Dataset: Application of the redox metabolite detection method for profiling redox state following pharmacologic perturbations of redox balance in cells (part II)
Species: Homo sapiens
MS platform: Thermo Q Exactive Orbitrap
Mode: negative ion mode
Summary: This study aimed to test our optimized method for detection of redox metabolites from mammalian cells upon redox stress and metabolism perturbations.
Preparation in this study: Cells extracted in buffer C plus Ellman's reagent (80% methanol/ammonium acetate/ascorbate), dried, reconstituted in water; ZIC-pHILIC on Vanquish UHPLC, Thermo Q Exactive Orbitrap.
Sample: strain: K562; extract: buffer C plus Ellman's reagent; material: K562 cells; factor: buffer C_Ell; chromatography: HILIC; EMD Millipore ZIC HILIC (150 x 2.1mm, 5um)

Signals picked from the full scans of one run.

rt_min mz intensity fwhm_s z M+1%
9.01 141.017 1.8e5 13 - -
9.01 396.084 1.7e5 13 - -
9.01 245.030 1.7e5 13 - -
9.01 153.017 1.7e5 11 - -
9.01 435.079 1.6e5 17 1 26
9.01 100.986 1.6e5 32 - -
9.01 170.997 1.5e5 17 - -
9.01 685.137 1.4e5 11 1 37
9.01 130.999 1.3e5 32 - -
9.01 250.046 1.0e5 6 - -
9.01 246.020 9.6e4 7 - -
9.01 436.056 9.4e4 11 - -
9.01 287.010 9.1e4 10 - -
9.01 137.987 8.7e4 15 - -
9.01 399.042 8.2e4 9 - -
9.01 398.059 6.8e4 15 - -
9.01 265.148 6.6e4 9 - -
9.01 99.045 6.5e4 9 - -
9.01 427.127 6.4e4 11 - -
9.01 419.068 6.4e4 13 - -
9.01 351.094 6.2e4 6 - -
9.01 262.046 6.1e4 6 - -
9.01 527.044 5.9e4 9 - -
9.03 380.048 9.3e4 17 - -
9.03 331.018 7.4e4 9 - -
9.05 397.080 4.8e5 12 1 13
9.05 181.029 3.6e5 13 - -
9.05 381.032 3.5e5 10 1 12
9.05 229.977 3.1e5 11 - -
9.05 331.052 3.0e5 16 - -
9.05 331.089 2.5e5 11 - -
9.05 342.060 1.9e5 9 - -
9.05 139.991 1.8e5 11 - -
9.05 793.177 1.7e5 9 - -
9.05 332.012 1.2e5 15 - -
9.05 239.060 1.0e5 16 - -
9.05 131.024 9.9e4 11 - -
9.05 250.145 9.1e4 10 - -
9.05 229.959 9.1e4 14 - -
9.05 239.077 8.8e4 6 - -
9.05 297.153 8.5e4 15 - -
9.05 576.032 8.2e4 13 - -
9.05 369.029 8.1e4 9 - -
9.05 429.153 7.9e4 9 - -
9.05 607.939 7.5e4 11 1 16
9.05 563.950 6.4e4 6 - -
9.05 329.996 6.2e4 13 - -
9.05 293.052 5.9e4 13 - -
9.05 229.002 5.7e4 6 - -
9.05 270.986 5.7e4 6 - -
9.05 289.080 5.7e4 6 - -
9.07 522.105 8.4e4 11 - -
9.07 308.036 5.5e4 6 - -
9.08 383.048 9.9e5 18 1 20
9.08 842.172 3.3e5 9 - -
9.08 542.059 2.3e5 13 1 15
9.08 231.099 2.1e5 13 - -
9.08 169.014 2.0e5 11 - -
9.08 313.062 1.9e5 12 - -
9.08 663.152 1.9e5 11 1 29
9.08 347.026 1.7e5 18 - -
9.08 335.062 1.6e5 11 - -
9.08 678.140 1.5e5 7 1 13
9.08 115.040 1.5e5 37 - -
9.08 203.020 1.5e5 6 - -
9.08 239.065 1.2e5 11 - -
9.08 684.089 1.2e5 11 - -
9.08 360.071 1.2e5 10 - -
9.08 162.049 1.2e5 24 - -
9.08 523.099 1.1e5 9 1 35
9.08 88.988 1.0e5 13 - -
9.08 662.606 9.9e4 6 - -
9.08 300.120 9.8e4 11 - -
9.08 210.034 9.5e4 26 - -
9.08 223.029 9.0e4 19 - -
9.08 538.083 9.0e4 6 - -
9.08 336.095 8.9e4 8 - -
9.08 402.061 8.8e4 11 - -
9.08 562.037 7.5e4 13 - -
9.08 407.168 7.3e4 6 - -
9.08 413.040 7.1e4 6 - -
9.08 499.111 6.8e4 6 - -
9.08 391.033 6.8e4 9 - -
9.08 151.004 6.7e4 11 - -
9.08 379.016 6.5e4 9 - -
9.08 303.465 5.5e4 11 - -
9.08 353.037 5.5e4 6 - -
9.10 288.076 6.0e5 7 - -
9.10 287.017 1.6e5 12 - -
9.10 282.029 1.1e5 5 - -
9.10 254.078 7.9e4 14 - -
9.12 319.079 1.0e6 6 1 10
9.12 337.089 8.3e5 5 1 13
9.12 383.101 7.0e5 5 1 12
9.12 363.075 5.0e5 6 1 20
9.12 313.113 4.9e5 7 - -
9.12 73.570 3.0e5 11 - -
9.12 316.035 2.8e5 10 - -
9.12 227.104 2.7e5 11 - -
9.12 275.088 2.3e5 7 - -
